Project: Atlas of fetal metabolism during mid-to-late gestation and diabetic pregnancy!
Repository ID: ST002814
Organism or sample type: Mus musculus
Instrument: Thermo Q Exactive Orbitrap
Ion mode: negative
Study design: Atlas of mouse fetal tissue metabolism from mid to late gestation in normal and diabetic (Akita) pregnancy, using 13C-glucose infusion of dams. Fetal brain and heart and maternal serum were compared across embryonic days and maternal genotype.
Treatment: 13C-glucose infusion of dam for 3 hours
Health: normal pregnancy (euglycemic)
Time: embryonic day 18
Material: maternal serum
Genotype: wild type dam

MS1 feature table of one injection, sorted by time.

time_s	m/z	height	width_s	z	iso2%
410	233.0768	9.6e4	21	-	-
410	157.0580	9.6e4	21	-	-
410	217.0602	9.5e4	30	-	-
410	289.0489	9.4e4	12	-	-
410	157.0489	9.0e4	37	-	-
410	338.0609	8.8e4	21	-	-
410	185.0109	7.6e4	15	-	-
410	310.9263	7.5e4	18	-	-
410	134.8929	7.3e4	55	-	-
410	308.9295	7.1e4	21	-	-
410	373.0749	6.9e4	21	-	-
410	210.9890	6.4e4	12	-	-
410	100.9694	6.3e4	21	-	-
410	169.8325	5.9e4	27	-	-
410	167.8352	5.2e4	27	-	-
410	80.9073	4.9e4	18	-	-
410	207.0498	4.7e4	34	-	-
410	250.0489	4.4e4	21	-	-
413	195.1201	3.5e5	12	-	-
413	96.9932	3.3e5	18	-	-
413	299.0232	3.2e5	18	-	-
413	96.9791	2.4e5	21	-	-
413	298.1131	2.2e5	34	1	-
413	133.0505	2.2e5	31	-	-
413	96.9648	2.0e5	24	-	-
413	306.0987	1.6e5	18	-	-
413	209.0286	1.5e5	27	-	-
413	298.0269	9.7e4	15	-	-
413	258.9372	7.0e4	15	-	-
413	304.1328	6.9e4	12	-	-
413	142.0493	5.9e4	24	-	-
413	260.9347	5.8e4	21	-	-
413	267.0068	5.0e4	15	-	-
416	195.0423	2.8e5	12	-	-
416	276.9739	2.0e5	12	-	-
416	274.9761	1.8e5	12	-	-
416	265.9959	1.7e5	24	-	-
416	263.9977	1.6e5	24	-	-
416	110.8973	1.2e5	27	-	-
416	118.0641	8.8e4	18	-	-
416	161.0075	8.7e4	27	-	-
416	189.0753	7.8e4	21	-	-
416	323.0775	7.5e4	21	-	-
416	91.0280	6.7e4	37	-	-
416	261.0269	5.9e4	15	-	-
416	260.8671	5.5e4	15	-	-
416	98.0231	4.5e4	12	-	-
419	381.1327	2.3e5	18	-	-
419	391.1075	2.3e5	15	1	-
419	177.0391	2.1e5	30	-	-
419	212.0191	2.0e5	18	-	-
419	233.9873	1.5e5	15	-	-
419	388.1230	1.4e5	24	-	-
419	378.1227	1.2e5	18	-	-
419	235.9849	1.2e5	15	-	-
419	108.9003	1.1e5	30	-	-
419	275.0454	1.1e5	67	-	-
419	398.0963	1.0e5	12	-	-
419	403.0520	8.1e4	15	-	-
419	140.0700	7.8e4	261	-	-
419	154.9266	6.5e4	21	-	-
419	369.0828	6.2e4	12	-	-
419	176.0550	5.5e4	21	-	-
422	399.0929	3.8e5	18	1	29
422	195.0589	3.5e5	21	-	-
422	381.0705	3.2e5	25	-	-
422	195.0571	3.0e5	18	-	-
422	195.0170	2.8e5	21	-	-
422	376.1162	2.7e5	18	-	-
422	190.0308	2.3e5	21	-	-
422	292.0712	1.9e5	15	-	-
422	215.0484	1.8e5	46	-	-
422	190.0375	1.7e5	21	-	-
422	377.1192	1.4e5	21	-	-
422	195.0614	1.3e5	24	-	-
422	195.0873	1.3e5	24	-	-
422	316.1136	1.3e5	18	-	-
422	403.0802	1.2e5	24	-	-
422	277.0318	1.1e5	21	-	-
422	402.1032	9.0e4	15	-	-
422	425.0621	7.7e4	12	-	-
422	392.1283	7.0e4	18	-	-
422	102.0180	6.3e4	55	-	-
422	233.0294	4.4e4	15	-	-
425	215.0454	3.4e5	46	-	-
425	334.1242	2.4e5	21	-	-
425	293.0091	2.2e5	27	-	-
425	215.0072	2.2e5	37	-	-
425	220.9641	2.1e5	40	-	-
425	221.0605	1.9e5	43	-	-
425	215.0577	1.5e5	36	-	-
425	216.0445	1.2e5	21	-	-
425	295.0056	9.1e4	33	-	-
425	359.1082	8.2e4	15	-	-
425	340.1439	7.8e4	34	-	-
425	170.0557	7.6e4	18	-	-
425	171.0047	6.9e4	24	-	-
425	217.0551	6.8e4	30	-	-
425	405.1154	5.9e4	15	-	-
425	221.0301	5.7e4	30	-	-
425	289.0611	5.1e4	78	-	-
425	409.1005	5.0e4	31	-	-
425	217.9563	5.0e4	34	-	-
428	353.0876	3.2e5	21	1	-
428	183.9615	2.7e5	21	-	-
428	215.0763	2.6e5	31	-	-
428	221.0178	2.3e5	40	-	-
428	215.0113	1.9e5	49	-	-
428	166.0373	1.8e5	15	-	-
428	217.0727	1.7e5	15	-	-
428	318.0403	1.6e5	21	-	-
428	288.0843	1.3e5	21	-	-
428	214.9828	1.3e5	27	-	-
428	318.0943	1.2e5	21	-	-
428	195.0140	1.0e5	30	-	-
428	320.0377	7.8e4	15	-	-
428	221.0960	7.7e4	31	-	-
428	352.0916	7.3e4	18	-	-
428	155.0576	6.2e4	21	-	-
428	281.0258	5.6e4	18	-	-
428	470.1121	4.8e4	15	-	-
431	282.0504	3.7e5	31	-	-
431	215.0544	2.3e5	40	-	-
431	217.0178	2.2e5	34	-	-
431	221.1369	2.1e5	28	-	-
431	215.0145	1.7e5	46	-	-
431	386.1444	1.5e5	15	-	-
431	376.1338	1.2e5	43	-	-
431	255.0756	1.2e5	18	-	-
431	527.0856	1.1e5	28	-	-
431	223.0142	8.2e4	34	-	-
431	233.0422	7.6e4	43	-	-
431	218.0767	7.4e4	40	-	-
431	218.0081	6.0e4	43	-	-
434	217.0637	3.7e5	40	1	-
434	374.1266	3.3e5	43	-	-
434	147.0662	2.9e5	9	-	-
434	279.0757	2.6e5	21	-	-
434	123.9863	2.3e5	18	-	-
434	511.1582	2.2e5	18	-	-
434	103.9973	2.1e5	58	-	-
434	407.0781	2.0e5	25	-	-
434	89.0424	1.9e5	21	-	-
434	380.0894	1.1e5	18	-	-
434	294.0275	9.4e4	31	-	-
434	115.0384	9.0e4	95	-	-
434	182.9541	8.5e4	28	-	-
434	72.9915	8.5e4	52	-	-
434	761.1871	6.8e4	12	-	-
434	491.1213	6.5e4	25	-	-
434	378.1485	4.6e4	28	-	-
437	630.1180	3.4e5	22	1	-
437	316.1441	2.7e5	18	-	-
437	313.1338	2.7e5	28	1	-
437	91.0488	2.4e5	25	-	-
437	221.0138	2.2e5	31	-	-
437	216.9458	2.1e5	25	-	-
437	214.9439	2.1e5	15	-	-
437	221.0629	2.0e5	37	-	-
437	116.0328	1.9e5	34	-	-
437	89.0416	1.6e5	15	-	-
437	220.9664	1.6e5	25	-	-
437	179.0805	1.0e5	34	-	-
437	223.0850	9.9e4	37	-	-
437	223.1364	7.3e4	34	-	-
437	88.0478	6.3e4	12	-	-
437	395.0943	6.2e4	37	-	-
437	390.1421	5.5e4	18	-	-
437	97.0279	5.4e4	25	-	-
437	218.1265	5.3e4	37	-	-
440	95.0122	3.3e5	37	-	-
440	362.1281	2.8e5	31	1	-
440	123.9990	2.6e5	31	-	-
440	624.0633	2.6e5	22	-	-
440	136.0501	2.5e5	31	-	-
440	184.0712	2.2e5	37	-	-
440	103.0295	2.0e5	25	-	-
440	83.0123	1.7e5	37	-	-
440	755.1328	1.6e5	18	-	-
440	636.1729	1.6e5	21	-	-
440	164.0540	1.5e5	37	-	-
440	225.0531	1.2e5	43	-	-
440	117.0362	1.2e5	40	-	-
440	100.0290	1.2e5	37	-	-
440	438.1473	1.1e5	18	-	-
440	880.1454	1.0e5	15	-	-
440	343.0898	9.3e4	21	-	-
440	182.9711	9.2e4	37	-	-
440	874.0909	8.9e4	12	-	-
440	166.0607	8.2e4	34	-	-
440	222.9603	8.1e4	40	-	-
440	163.9983	7.2e4	12	-	-
440	886.2017	6.5e4	12	-	-
440	218.0049	5.5e4	18	-	-
440	153.0153	5.1e4	25	-	-
443	307.0796	3.8e5	31	-	-
443	125.0028	3.0e5	31	-	-
443	222.0609	2.1e5	40	1	-
443	375.1296	1.9e5	43	-	-
443	112.0500	1.6e5	55	-	-
